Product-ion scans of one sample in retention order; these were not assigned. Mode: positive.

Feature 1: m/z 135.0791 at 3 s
56.0374	2
67.0420	1
68.0372	3
83.0240	2
84.0320	10
93.0448	100
94.0526	94
95.0557	2
95.0605	3
135.0793	59

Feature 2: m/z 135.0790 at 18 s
56.0373	2
67.0420	1
68.0372	2
83.0241	3
84.0319	10
93.0448	100
94.0526	96
95.0557	3
95.0605	3
135.0792	65

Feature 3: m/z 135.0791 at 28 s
56.0374	1
67.0420	1
68.0372	3
83.0242	3
84.0320	9
93.0448	100
94.0526	94
95.0557	3
95.0605	3
135.0792	58

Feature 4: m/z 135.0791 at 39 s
56.0374	1
67.0420	1
68.0372	3
83.0242	3
84.0320	10
93.0448	100
94.0526	91
95.0557	2
95.0605	3
135.0792	62

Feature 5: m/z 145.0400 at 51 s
55.9349	3
56.9653	3
62.9295	6
72.9374	1
78.9972	1
84.9598	92
85.0398	2
85.9632	2
90.9478	3
97.0077	7
100.1121	1
102.9703	19
103.9556	3
104.0086	2
116.9720	2
118.9673	3
119.9756	1
120.9808	7
121.9662	38
122.0193	100
140.0300	2

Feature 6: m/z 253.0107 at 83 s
58.9610	41
76.9713	14
90.1072	6
90.9766	28
99.9871	80
115.9634	24
117.9977	79
136.0084	100
154.0190	31
188.9683	13
193.8766	9
206.9788	13
211.9839	47
229.9950	32

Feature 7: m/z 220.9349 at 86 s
58.0657	3
64.0313	3
72.8784	3
84.9597	3
90.9768	100
119.0495	3
174.9547	3
174.9848	30
182.1680	4
198.0024	11

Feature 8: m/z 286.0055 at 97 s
50.9975	7
58.0709	6
63.9119	5
81.9357	7
114.8669	7
143.0735	10
181.0175	47
184.0047	9
199.0277	100
201.0438	10
217.0382	8
225.9686	57
226.9732	10
244.9797	13
262.9892	80
263.9028	10
267.9788	56
268.9827	10
276.2484	8
280.9997	53

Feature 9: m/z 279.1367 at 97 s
55.9349	16
73.0041	14
80.9480	21
84.9596	25
164.1529	14
200.9187	27
213.9228	60
214.9243	17
219.0570	100
228.9146	33
237.9079	26
251.9242	16
274.9185	18

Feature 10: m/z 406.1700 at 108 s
182.0565	30
210.0875	100
211.0924	3
406.1650	95

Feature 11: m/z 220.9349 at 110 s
90.9186	4
90.9767	100
96.0129	3
99.9022	3
174.9852	49
196.9400	4
198.0016	13

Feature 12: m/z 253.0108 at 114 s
58.9613	37
84.9601	5
90.9769	10
97.9918	6
99.9871	100
115.9646	9
116.0022	5
117.9975	69
136.0085	76
154.0193	29
175.1986	6
188.9693	33
204.9376	7
206.9793	24
211.9852	45
229.9951	23

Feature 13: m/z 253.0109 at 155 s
58.9610	39
84.9597	6
89.0456	7
99.9871	100
115.9641	11
116.0019	9
117.9977	78
136.0083	86
137.0040	8
149.1841	6
154.0191	15
188.1629	6
188.9684	30
206.9791	29
211.9848	39
216.0338	9
228.9386	7
229.9962	41
230.9890	7

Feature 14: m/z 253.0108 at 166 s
58.9611	16
78.9826	7
90.9768	8
99.9870	88
115.9649	10
117.9974	70
131.9510	7
136.0082	100
154.0191	30
188.9696	40
206.9797	32
211.9846	37
229.9956	39

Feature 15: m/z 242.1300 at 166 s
57.0704	4
90.9474	2
118.9428	6
136.9531	2
141.9593	1
151.0313	2
159.9686	2
168.0576	100
169.0604	4
177.9560	14
186.0683	16
195.9669	5
197.0119	11
200.9724	5
215.0234	1
242.1302	12

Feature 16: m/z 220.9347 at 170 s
78.0676	3
83.9681	3
84.9598	4
90.9767	100
174.9851	36
198.0011	17

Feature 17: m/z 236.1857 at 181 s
54.9925	1
54.9952	1
55.9349	25
58.9610	2
76.0673	2
84.9600	2
99.9873	3
169.9328	16
183.9119	30
185.9279	6
200.9882	1
201.9227	22
203.9388	16
213.9228	100
219.9342	6
231.9337	14

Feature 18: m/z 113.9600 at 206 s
55.9349	16
62.0242	4
69.0703	2
70.0654	4
71.0294	78
72.0811	2
72.9375	100
79.0544	4
80.0346	20
81.0577	1
81.9959	1
84.9598	2
90.0008	5
90.9478	47
91.0010	6
91.9997	2
96.0807	17
97.0648	1
99.0062	2
100.0244	2
108.9583	8
113.9638	14

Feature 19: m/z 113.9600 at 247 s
55.9349	16
62.0242	2
69.0702	4
70.0654	2
71.0294	76
71.9297	2
71.9407	1
72.0809	2
72.9374	100
79.0546	3
80.0347	17
81.0147	1
81.9959	1
84.9596	1
90.0008	4
90.9477	42
91.0010	9
91.0576	2
96.0808	15
97.0647	2
97.0840	1
100.0062	1
100.0245	2
104.9081	1
108.9585	8
113.9637	12

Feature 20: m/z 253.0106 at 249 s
58.9609	29
90.9767	11
97.9919	9
99.9870	81
115.9639	11
116.0012	10
117.9976	66
136.0082	100
154.0188	26
188.9683	12
206.9797	13
211.9840	42
217.0420	7
229.9948	31
240.7547	6

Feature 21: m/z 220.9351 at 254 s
59.0498	3
84.9601	3
90.9767	100
99.0795	3
174.9854	30
179.9895	4
192.0167	4
198.0010	13
198.9846	4

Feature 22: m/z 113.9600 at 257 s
55.9349	18
58.8901	1
62.0243	3
68.0499	2
69.0703	3
70.0655	5
71.0294	81
71.9296	1
72.0811	2
72.9374	100
73.9381	1
79.0545	2
80.0346	16
81.0143	2
84.9598	5
90.0009	4
90.9478	41
91.0011	10
92.0003	1
96.0809	19
97.0650	2
99.0062	2
100.0062	1
100.0241	5
108.9584	7
113.9638	12

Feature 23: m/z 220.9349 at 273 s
65.9803	2
67.0302	3
90.9768	100
98.8673	3
114.9251	3
174.9849	33
198.0012	13

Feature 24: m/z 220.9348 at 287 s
51.0468	3
55.0241	3
73.8853	3
84.9603	4
90.9768	100
125.0378	4
138.8232	4
174.9850	35
195.7799	4
198.0014	15

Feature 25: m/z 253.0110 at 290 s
50.0431	6
58.9611	32
68.0596	5
70.9500	5
96.8602	6
99.9872	54
115.9641	9
116.0022	13
117.9975	58
133.9750	6
136.0083	100
137.0040	9
154.0191	26
188.9691	7
206.9794	26
211.9839	31
217.0551	8
229.9955	26

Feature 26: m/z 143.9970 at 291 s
56.9653	9
59.0609	1
62.9295	3
70.0129	12
79.0181	68
80.0162	1
81.0145	2
84.9599	100
85.0397	5
88.0233	34
90.0196	1
97.0077	5
97.0286	1
100.1121	2
102.9703	20
103.9557	2
104.0086	2
116.0022	1
116.9721	3
120.0237	9
120.9809	7
121.9662	17
122.0193	61
134.0124	3
139.0185	1
143.9969	1

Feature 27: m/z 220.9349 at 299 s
67.8933	3
90.9768	100
108.9078	3
174.9852	34
188.2098	3
198.0006	14

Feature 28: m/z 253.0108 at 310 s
58.9609	15
62.9602	8
90.9766	28
91.9501	9
97.9914	10
99.9869	83
104.1409	7
115.9642	10
116.0024	10
117.9975	70
136.0082	100
154.0186	19
188.9681	12
206.9792	31
211.9844	42
229.9959	37

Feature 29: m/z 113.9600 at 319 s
55.9349	14
62.0243	6
69.0703	2
70.0655	4
71.0294	100
71.0858	1
71.9295	2
71.9408	2
72.0810	2
72.9375	83
73.0763	1
79.0545	4
80.0346	18
81.9959	1
84.9595	1
90.0010	7
90.0195	2
90.9478	36
91.0009	16
92.1110	1
96.0808	16
99.0062	5
100.0061	1
100.0245	6
108.9584	7
113.9638	12

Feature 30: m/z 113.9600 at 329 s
55.9349	13
62.0244	5
69.0703	2
70.0655	3
71.0294	100
71.9295	2
71.9406	1
72.0813	2
72.9374	81
79.0545	5
80.0346	22
81.0145	2
81.9961	1
90.0009	7
90.9478	38
91.0010	10
96.0809	20
97.0651	2
97.0846	1
99.0059	6
100.0246	3
108.9585	6
113.9639	10

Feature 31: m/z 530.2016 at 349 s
75.0258	4
76.0669	4
141.0928	4
154.9327	10
165.2021	4
172.9424	40
190.9542	27
195.9591	34
213.9709	18
286.6913	4
327.1604	5
363.1837	6
407.1221	9
425.1293	51
443.1414	100
444.1473	8

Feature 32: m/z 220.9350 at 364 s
90.9768	100
174.9850	32
198.0013	14

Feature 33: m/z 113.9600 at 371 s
55.9350	16
60.0448	1
60.9581	2
62.0242	2
69.0703	2
70.0656	4
71.0295	100
72.0317	1
72.0812	2
72.9375	74
79.0545	4
80.0346	19
81.9961	2
84.9600	2
90.0009	9
90.9479	28
91.0011	17
91.0572	1
91.9995	2
96.0810	16
97.0651	2
97.0845	2
99.0063	5
100.0061	2
100.0245	2
108.9583	6
109.9595	1
113.9637	9

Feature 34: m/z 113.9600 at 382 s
55.9349	15
60.0449	1
62.0243	6
69.0703	2
70.0654	2
71.0295	100
71.9295	2
71.9408	1
72.0814	2
72.9375	65
73.0763	2
79.0545	5
80.0346	18
84.9600	1
90.0008	7
90.9478	27
91.0010	9
91.0576	1
91.9997	1
96.0809	12
97.0839	2
99.0062	6
100.0061	6
100.0247	2
104.9081	2
108.9585	7

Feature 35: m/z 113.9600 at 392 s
55.9350	10
59.0610	1
62.0242	1
69.0703	2
70.0654	1
71.0295	100
71.9296	2
72.0811	2
72.9375	54
79.0544	5
80.0346	20
81.9959	1
84.9600	1
90.0009	6
90.9478	27
91.0012	15
91.0578	1
96.0809	17
97.0651	2
99.0062	4
100.0059	5
100.0242	4
108.9581	4

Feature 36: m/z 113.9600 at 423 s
55.9349	10
56.9652	1
60.9582	1
62.0243	4
69.0704	3
70.0655	2
71.0295	100
71.9297	2
71.9406	1
72.0811	2
72.9375	49
79.0545	5
80.0347	22
81.9964	1
90.0008	8
90.9478	20
91.0011	18
91.0574	2
91.9998	2
96.0809	13
97.0649	1
97.0843	1
99.0062	6
100.0062	4
100.0245	2
104.9080	1
108.9585	2
113.9639	8

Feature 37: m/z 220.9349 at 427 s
62.6293	3
79.8585	3
90.9767	100
108.4979	3
165.4149	4
171.5182	4
174.9849	19
198.0024	13
215.4346	4

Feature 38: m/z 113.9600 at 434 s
55.9349	9
62.0244	4
69.0702	4
70.0656	1
71.0294	100
71.9297	2
71.9406	1
72.0812	2
72.9374	49
79.0546	4
80.0346	22
81.9960	2
90.0008	9
90.9478	22
91.0010	15
91.0571	1
91.9996	2
96.0808	13
97.0649	2
99.0062	6
100.0060	2
100.0243	4
108.9583	4
113.9640	7

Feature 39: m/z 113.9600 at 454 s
55.9349	10
62.0242	5
69.0704	2
70.0656	4
71.0295	100
71.9297	5
71.9407	2
72.0812	2
72.9375	44
73.0764	1
79.0546	4
80.0346	21
81.9959	1
90.0008	15
90.9478	23
91.0011	20
91.0575	1
91.9996	2
96.0809	18
97.0650	1
99.0062	6
100.0062	6
100.0246	6
108.9584	2
113.9638	8

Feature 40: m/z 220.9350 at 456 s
53.0591	3
58.0658	4
87.1008	4
90.9768	100
174.9855	31
178.1227	4
198.0015	15

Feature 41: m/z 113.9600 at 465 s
55.9349	10
60.0449	1
62.0244	5
70.0657	4
71.0294	100
71.9296	5
71.9406	2
72.0811	2
72.9374	41
73.0468	1
79.0545	4
80.0346	20
81.9958	2
84.9600	1
86.0601	1
90.0010	13
90.9478	21
91.0010	18
91.0576	2
91.9996	2
96.0808	12
97.0648	1
97.0840	1
99.0061	8
100.0061	6
100.0245	3
108.9587	1
113.9638	6

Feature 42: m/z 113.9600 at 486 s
55.9349	11
62.0244	4
65.0147	1
69.0703	2
70.0654	1
71.0295	100
71.9297	2
71.9405	1
72.0812	3
72.9375	38
73.0766	1
79.0545	4
80.0346	17
81.9960	2
90.0009	9
90.9477	14
91.0011	15
96.0810	12
97.0649	2
97.0841	1
99.0060	4
100.0063	3
100.0244	2
108.9583	2
113.9638	5

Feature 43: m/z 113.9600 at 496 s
55.9350	9
59.0606	1
62.0243	5
69.0701	1
70.0655	2
71.0294	100
71.9297	4
71.9405	1
72.0811	2
72.9374	36
77.0298	1
79.0545	4
80.0346	22
81.9961	1
82.0138	1
90.0008	12
90.9479	15
91.0009	15
91.9997	1
96.0809	10
97.0648	1
99.0062	6
100.0062	4
100.0245	4
108.9585	2

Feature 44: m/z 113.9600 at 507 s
55.9350	10
60.9581	1
62.0244	3
69.0703	2
70.0655	2
71.0294	100
71.9296	5
72.0813	2
72.9374	38
73.0764	1
79.0544	2
80.0346	20
81.9959	1
84.9598	1
90.0008	13
90.9478	14
91.0010	17
91.9993	1
96.0809	12
99.0060	7
100.0060	2
100.0245	5
108.9582	1
113.9636	5

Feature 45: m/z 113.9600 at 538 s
55.9354	9
62.0248	6
69.0708	1
70.0658	2
71.0294	100
71.9301	2
72.0815	2
72.9374	28
73.0767	1
79.0549	2
80.0346	24
81.0152	2
81.9962	1
82.0145	1
90.0010	13
90.9477	16
91.0011	20
91.0581	1
92.0001	2
96.0808	13
99.0062	9
100.0066	4
100.0251	3
108.9587	2

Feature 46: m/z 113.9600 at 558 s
55.9349	8
62.0242	6
69.0702	1
70.0655	1
71.0295	100
71.9296	2
72.0809	1
72.9375	26
73.0763	1
79.0546	2
80.0347	22
81.9961	2
88.9685	1
90.0009	10
90.9478	13
91.0011	17
96.0809	11
97.0650	1
99.0062	7
100.0061	5
100.0244	5
108.9587	1
113.9637	1

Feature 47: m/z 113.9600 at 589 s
55.9349	9
62.0243	6
71.0295	100
71.9298	5
72.0815	2
72.9375	23
73.0764	1
79.0545	2
80.0347	23
81.9960	3
90.0010	14
90.9478	11
91.0010	22
91.0574	1
91.9997	1
96.0809	12
99.0062	10
100.0061	4
100.0245	1
113.9636	3

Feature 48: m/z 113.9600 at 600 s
55.9350	7
59.0609	1
60.9581	1
62.0243	5
69.0703	3
70.0654	3
71.0295	100
71.9297	6
72.0813	2
72.9375	24
73.0764	1
79.0545	2
80.0346	20
82.0143	1
90.0009	18
90.9479	13
91.0009	22
91.9997	2
96.0808	9
99.0061	11
100.0062	4
100.0245	2
108.9585	1
113.9638	3

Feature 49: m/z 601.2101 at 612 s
129.0557	8
188.9247	8
212.9489	11
213.9572	12
240.9440	30
268.9746	9
340.1495	18
358.1584	15
359.1673	100
361.2736	11
482.1789	11
494.1537	12

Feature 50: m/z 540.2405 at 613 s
136.9314	3
154.9424	6
172.9528	19
174.0707	3
197.9843	14
210.9683	11
213.2082	3
228.9793	17
323.8571	3
341.0464	3
343.1945	55
344.1974	4
361.2061	4
479.1873	100
480.1931	15
497.2003	20

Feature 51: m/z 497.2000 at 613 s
53.9115	5
134.0859	6
154.9416	14
172.9523	40
178.8033	6
210.9679	24
228.9793	28
296.1936	8
343.1942	100
345.2981	6
382.3416	6
391.0836	8
458.9260	6
479.1877	81
480.1912	9
497.1980	26

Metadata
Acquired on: Q-Exactive plus
Run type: standard
Material: NIST standard mixture
Method: MS1 resolution 17K, TOP8
Dose: 0.25 relative concentration
Project: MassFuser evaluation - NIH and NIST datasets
